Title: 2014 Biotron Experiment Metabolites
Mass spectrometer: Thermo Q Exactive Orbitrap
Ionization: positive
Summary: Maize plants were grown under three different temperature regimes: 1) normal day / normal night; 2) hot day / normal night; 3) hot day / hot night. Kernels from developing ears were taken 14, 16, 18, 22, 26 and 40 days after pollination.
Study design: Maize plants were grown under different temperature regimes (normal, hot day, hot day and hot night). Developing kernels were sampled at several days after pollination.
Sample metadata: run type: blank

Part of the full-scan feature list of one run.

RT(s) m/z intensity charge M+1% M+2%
84 104.0712 1.9e5 - - -
84 212.0118 1.5e5 - - -
84 186.0187 7.3e4 - - -
84 97.0654 7.2e4 - - -
85 113.0713 2.0e5 - - -
85 182.9200 1.7e5 - - -
85 141.1387 1.4e5 - - -
85 310.9478 1.2e5 - - -
85 332.9330 1.2e5 - - -
85 193.9991 7.1e4 - - -
85 198.0173 6.3e4 - - -
85 182.9328 6.3e4 - - -
85 302.9439 9.0e4 - - -
85 117.1025 7.6e4 - - -
85 327.8811 1.6e5 - - -
85 218.1864 7.6e4 - - -
85 313.9284 7.6e4 - - -
85 183.0386 6.0e4 - - -
85 380.8864 1.9e5 - - -
85 94.0658 1.6e5 - - -
85 233.9598 1.3e5 - - -
85 202.9940 8.9e4 - - -
85 243.0177 7.9e4 - - -
85 195.5123 7.8e4 - - -
86 180.4715 2.1e5 - - -
86 183.0506 1.8e5 - - -
86 264.9661 1.8e5 - - -
86 364.9145 1.6e5 - - -
86 327.9179 1.6e5 - - -
86 458.8730 1.3e5 - - -
86 247.9434 1.2e5 - - -
86 110.0030 1.2e5 - - -
86 174.1126 7.7e4 - - -
86 89.5296 5.4e4 - - -
86 112.5201 2.0e5 - - -
86 165.9942 1.2e5 - - -
86 274.9932 1.2e5 - - -
86 313.9459 1.2e5 - - -
86 174.4601 9.7e4 - - -
86 185.0502 8.9e4 - - -
86 302.9155 8.7e4 - - -
86 98.0168 8.2e4 - - -
86 123.0556 6.8e4 - - -
86 223.0200 5.7e4 - - -
86 140.0709 3.9e4 - - -
86 192.9764 1.8e5 - - -
86 165.0417 1.6e5 - - -
86 109.9960 1.5e5 - - -
86 207.9731 9.0e4 - - -
86 221.9443 8.3e4 - - -
86 166.0040 8.2e4 - - -
87 355.8756 1.1e5 - - -
87 201.4775 1.1e5 - - -
87 124.0508 5.4e4 - - -
87 168.0101 1.3e5 - - -
87 290.9654 1.1e5 - - -
87 118.0502 8.2e4 - - -
87 181.0090 7.0e4 - - -
87 238.9523 6.5e4 - - -
87 99.5146 5.7e4 - - -
87 152.0918 5.6e4 - - -
88 258.9330 1.5e5 - - -
88 104.0088 1.5e5 - - -
88 182.9181 1.3e5 - - -
88 377.8290 7.8e4 - - -
88 169.0170 4.8e4 - - -
88 148.4745 1.1e5 - - -
88 252.9669 1.1e5 - - -
88 201.9993 6.7e4 - - -
88 98.0606 5.8e4 - - -
88 130.0653 5.5e4 - - -
88 193.9992 5.1e4 - - -
88 247.9647 1.5e5 - - -
88 161.9994 1.0e5 - - -
88 142.0866 7.5e4 - - -
88 218.1861 6.6e4 - - -
88 282.9291 6.0e4 - - -
88 158.0869 5.7e4 - - -
88 155.0414 5.1e4 - - -
89 250.9470 1.4e5 - - -
89 141.9535 9.9e4 - - -
89 144.0238 8.9e4 - - -
89 166.9908 8.1e4 - - -
89 83.0416 7.3e4 - - -
89 153.0331 7.3e4 - - -
89 309.9128 7.2e4 - - -
89 259.8940 6.9e4 - - -
89 220.9348 6.4e4 - - -
89 255.9440 6.0e4 - - -
89 106.0045 5.4e4 - - -
89 164.9942 1.7e5 - - -
89 197.4631 1.5e5 - - -
89 159.1130 5.8e4 - - -
89 129.0662 5.5e4 - - -
89 202.9941 5.3e4 - - -
89 164.0018 4.9e4 - - -
90 227.0154 8.5e4 - - -
90 138.4803 1.6e5 - - -
90 214.4435 1.3e5 - - -
90 162.0343 9.1e4 - - -
90 141.9835 6.1e4 - - -
90 117.1026 5.7e4 - - -
90 128.0547 5.2e4 - - -
90 174.0339 9.9e4 - - -
90 236.9947 7.4e4 - - -
90 98.0608 5.6e4 - - -
90 170.0811 5.5e4 - - -
90 154.0134 5.5e4 - - -
90 97.0514 4.7e4 - - -
90 283.9125 4.7e4 - - -
91 131.5525 2.1e5 - - -
91 110.0450 1.9e5 - - -
91 261.9173 1.8e5 - - -
91 109.9965 1.4e5 - - -
91 276.9887 1.2e5 - - -
91 117.9823 9.7e4 - - -
91 110.0031 8.9e4 - - -
91 94.5474 6.1e4 - - -
91 230.4338 5.9e4 - - -
91 128.9509 5.5e4 - - -
91 149.9883 5.4e4 - - -
91 179.0641 5.4e4 - - -
91 233.9665 8.5e4 - - -
91 138.9802 5.5e4 - - -
91 138.0664 4.5e4 - - -
91 214.1075 5.7e4 - - -
91 292.9613 5.4e4 - - -
92 98.5233 7.7e4 - - -
92 207.9509 5.2e4 - - -
92 162.0022 8.7e4 - - -
92 238.9524 6.8e4 - - -
92 90.5074 2.1e5 - - -
92 163.9980 1.0e5 - - -
93 109.9908 2.1e5 - - -
93 197.9924 6.0e4 - - -
93 126.9899 5.3e4 - - -
93 155.0704 4.9e4 - - -
93 298.8777 5.9e4 - - -
93 166.4760 5.9e4 - - -
93 161.1843 5.5e4 - - -
93 245.9454 5.3e4 - - -
94 189.4768 1.4e5 - - -
94 83.0413 7.3e4 - - -
94 405.8244 4.4e4 - - -
95 171.0346 1.0e5 - - -
95 173.0786 5.1e4 - - -
95 137.0713 4.8e4 - - -
95 187.0969 4.6e4 - - -
95 158.0872 3.9e4 - - -
95 125.0965 4.4e4 - - -
95 112.5200 1.1e5 - - -
95 191.0408 5.5e4 - - -
95 108.0156 4.6e4 - - -
95 218.1864 4.4e4 - - -
95 183.1017 4.2e4 - - -
96 304.8927 7.2e4 - - -
96 391.2844 5.0e4 - - -
96 135.0669 4.8e4 - - -
96 193.9992 4.2e4 - - -
96 183.0127 1.6e5 - - -
96 130.4923 5.2e4 - - -
97 182.9219 1.2e5 - - -
97 115.0758 1.1e5 - - -
97 238.4199 8.1e4 - - -
97 98.5385 7.5e4 - - -
97 107.0709 6.2e4 - - -
97 187.4602 5.9e4 - - -
97 146.0814 4.5e4 - - -
97 107.5179 1.5e5 - - -
97 276.8967 6.9e4 - - -
97 120.0449 4.7e4 - - -
97 141.0661 4.0e4 - - -
97 89.0798 3.9e4 - - -
98 267.9018 1.4e5 - - -
98 123.0408 4.8e4 - - -
98 166.0041 4.1e4 - - -
98 246.8621 3.4e4 - - -
99 90.5075 1.7e5 - - -
99 182.9583 1.5e5 - - -
99 126.0666 5.7e4 - - -
99 134.0715 4.4e4 - - -
99 294.9778 4.3e4 - - -
99 182.9193 1.6e5 - - -
99 112.5202 1.2e5 - - -
99 128.9512 4.5e4 - - -
99 87.0048 1.1e5 - - -
99 80.0503 5.5e4 - - -
99 242.9648 4.5e4 - - -
99 139.1119 4.5e4 - - -
100 111.9688 2.0e5 - - -
100 275.9599 6.7e4 - - -
100 110.0515 1.2e5 - - -
100 139.4977 6.1e4 - - -
100 286.8919 4.8e4 - - -
100 160.0969 4.1e4 - - -
100 124.0397 1.6e5 - - -
100 183.0125 1.3e5 - - -
100 199.0294 1.1e5 - - -
100 199.1694 5.8e4 - - -
100 170.9735 4.1e4 - - -
100 195.1230 3.8e4 - - -
101 104.0350 4.5e4 - - -
101 174.0763 4.4e4 - - -
101 158.0126 3.2e4 - - -
101 127.0506 4.0e4 - - -
102 292.9616 5.2e4 - - -
102 144.1021 4.4e4 - - -
102 112.5201 8.9e4 - - -
102 167.0707 4.4e4 - - -
103 180.1598 2.2e5 - - -
103 117.1027 5.2e4 - - -
103 109.9960 4.6e4 - - -
103 188.0916 4.6e4 - - -
103 248.9007 4.1e4 - - -
103 124.0761 3.2e4 - - -
103 165.9832 1.3e5 - - -
103 90.0090 1.1e5 - - -
103 169.9776 4.5e4 - - -
103 288.8913 4.0e4 - - -
103 95.0446 3.9e4 - - -
104 99.5146 6.6e4 - - -
104 119.0819 5.0e4 - - -
104 163.1331 3.8e4 - - -
104 172.0606 3.8e4 - - -
104 109.9904 8.4e4 - - -
104 98.4871 6.3e4 - - -
104 100.0146 4.8e4 - - -
104 105.5204 4.1e4 - - -
104 146.0814 3.8e4 - - -
104 128.9511 3.8e4 - - -
104 182.9209 1.7e5 - - -
104 203.9814 7.0e4 - - -
104 112.5100 6.5e4 - - -
105 115.9645 9.0e4 - - -
105 185.1173 4.1e4 - - -
105 196.0038 3.9e4 - - -
105 189.9968 3.8e4 - - -
105 174.1127 4.1e4 - - -
105 158.1178 3.9e4 - - -
105 128.0457 4.6e4 - - -
105 101.5093 4.4e4 - - -
105 230.8895 3.7e4 - - -
106 183.0515 1.9e5 - - -
106 141.9539 9.3e4 - - -
106 167.0705 4.3e4 - - -
106 173.0801 4.9e4 - - -
106 160.0970 3.7e4 - - -
106 82.5379 1.2e5 - - -
107 83.0414 4.2e4 - - -
107 323.8879 8.6e4 - - -
107 169.0460 3.6e4 - - -
107 184.9892 1.9e5 - - -
107 115.0758 1.4e5 - - -
107 227.9830 1.2e5 - - -
107 174.9535 9.1e4 - - -
107 219.9486 6.6e4 - - -
107 171.1021 6.1e4 - - -
107 192.0620 4.7e4 - - -
107 172.1335 3.5e4 - - -
108 127.0506 4.3e4 - - -
108 108.5713 3.9e4 - - -
108 126.9723 1.6e5 - - -
108 114.9647 1.0e5 - - -
108 108.5182 8.9e4 - - -
108 173.0814 4.2e4 - - -
108 186.9930 4.0e4 - - -
108 80.0503 3.9e4 - - -
108 152.0363 3.6e4 - - -
108 201.9857 2.1e5 - - -
109 264.9899 1.5e5 - - -
109 282.9106 9.4e4 - - -
109 301.9109 6.1e4 - - -
109 169.9776 5.4e4 - - -
109 238.0275 5.0e4 - - -
109 209.9811 3.6e4 - - -
109 128.9512 4.5e4 - - -
109 122.0968 3.9e4 - - -
109 72.9379 4.1e4 - - -
109 160.0969 3.9e4 - - -
110 151.9833 9.9e4 - - -
110 99.0039 3.4e4 - - -
110 246.8618 3.4e4 - - -
110 214.1076 4.7e4 - - -
110 221.9445 4.1e4 - - -
110 217.1072 3.8e4 - - -
110 220.8911 3.4e4 - - -
110 92.5230 1.0e5 - - -
110 109.5159 3.5e4 - - -
110 224.9492 3.3e4 - - -
111 138.9864 1.3e5 - - -
111 339.9042 4.7e4 - - -
111 85.0655 4.4e4 - - -
111 135.0669 4.2e4 - - -
111 140.0821 4.0e4 - - -
111 108.0563 5.2e4 - - -
111 151.9498 3.6e4 - - -
112 190.0291 7.5e4 - - -
112 117.0664 5.0e4 - - -
112 174.1129 4.2e4 - - -
112 116.0024 3.9e4 - - -
113 108.5371 8.8e4 - - -
113 101.5282 7.6e4 - - -
113 128.0068 6.8e4 - - -
113 224.9884 4.5e4 - - -
113 169.9606 3.8e4 - - -
113 172.0971 3.5e4 - - -
113 119.0015 1.5e5 - - -
113 217.9597 6.4e4 - - -
113 194.1757 4.1e4 - - -
113 144.1022 3.8e4 - - -
113 141.9543 1.4e5 - - -
113 111.5414 1.2e5 - - -
113 114.9675 9.5e4 - - -
113 110.0092 5.9e4 - - -
113 91.0251 5.2e4 - - -
113 108.5714 4.9e4 - - -
113 205.0903 4.5e4 - - -
113 163.1329 4.2e4 - - -
113 168.0104 3.7e4 - - -
114 295.8967 1.1e5 - - -
114 90.0090 5.1e4 - - -
114 182.9214 1.8e5 - - -
114 128.0458 4.1e4 - - -
114 141.0662 3.9e4 - - -
114 160.0969 3.5e4 - - -
114 291.9072 1.2e5 - - -
115 185.9833 8.3e4 - - -
115 136.1055 4.1e4 - - -
115 160.9649 4.0e4 - - -
115 172.0186 2.0e5 - - -
115 130.0084 1.6e5 - - -
115 115.0757 1.3e5 - - -
115 142.0866 4.8e4 - - -
115 154.4859 6.5e4 - - -
116 183.0493 1.8e5 - - -
116 182.9331 5.6e4 - - -
116 173.0806 4.5e4 - - -
116 224.9881 5.8e4 - - -
116 87.0560 4.6e4 - - -
116 246.8619 4.0e4 - - -
116 136.0621 5.3e4 - - -
116 192.0251 4.9e4 - - -
116 127.0506 4.5e4 - - -
116 179.0644 4.0e4 - - -
117 159.9915 8.4e4 - - -
117 102.5330 4.3e4 - - -
117 100.0335 1.7e5 - - -
117 177.9694 7.4e4 - - -
117 128.0067 4.4e4 - - -
117 185.1536 3.7e4 - - -
117 191.9347 4.1e4 - - -
118 142.9561 6.5e4 - - -
118 194.9492 4.1e4 - - -
118 140.9823 1.2e5 - - -
118 112.9673 1.0e5 - - -
118 149.9530 5.8e4 - - -
118 183.0383 5.5e4 - - -
118 186.9929 4.6e4 - - -
118 152.0362 3.9e4 - - -
118 98.0608 3.9e4 - - -
118 142.9781 9.2e4 - - -
118 187.9841 4.5e4 - - -
118 209.9811 4.3e4 - - -
118 327.9184 4.2e4 - - -
118 238.4200 3.8e4 - - -
119 163.9840 3.4e4 - - -
119 156.9781 3.9e4 - - -
119 186.0341 3.6e4 - - -
119 314.8497 3.4e4 - - -
119 143.1011 3.4e4 - - -
119 226.9750 7.6e4 - - -
119 155.0705 7.0e4 - - -
120 226.0687 4.6e4 - - -
120 163.1329 4.5e4 - - -
120 207.9856 4.0e4 - - -
120 182.9596 2.0e5 - - -
120 116.0024 3.6e4 - - -
121 185.1173 3.7e4 - - -
121 159.9474 9.3e4 - - -
121 141.9405 6.6e4 - - -
121 151.0178 5.6e4 - - -
121 276.9889 5.0e4 - - -
121 119.9465 3.9e4 - - -
122 144.1023 4.4e4 - - -
122 215.0114 4.3e4 - - -
122 79.5203 4.1e4 - - -
122 135.0669 4.0e4 - - -
122 125.0327 3.9e4 - - -
122 194.9923 3.5e4 - - -
122 303.9047 5.9e4 - - -
122 140.0709 5.2e4 - - -
122 168.0248 4.4e4 - - -
122 176.0922 4.2e4 - - -
122 139.1121 3.4e4 - - -
122 169.9775 3.3e4 - - -
123 183.0509 1.5e5 - - -
123 187.0166 4.6e4 - - -
123 80.0503 3.5e4 - - -
123 95.0611 5.5e4 - - -
123 85.0656 4.2e4 - - -
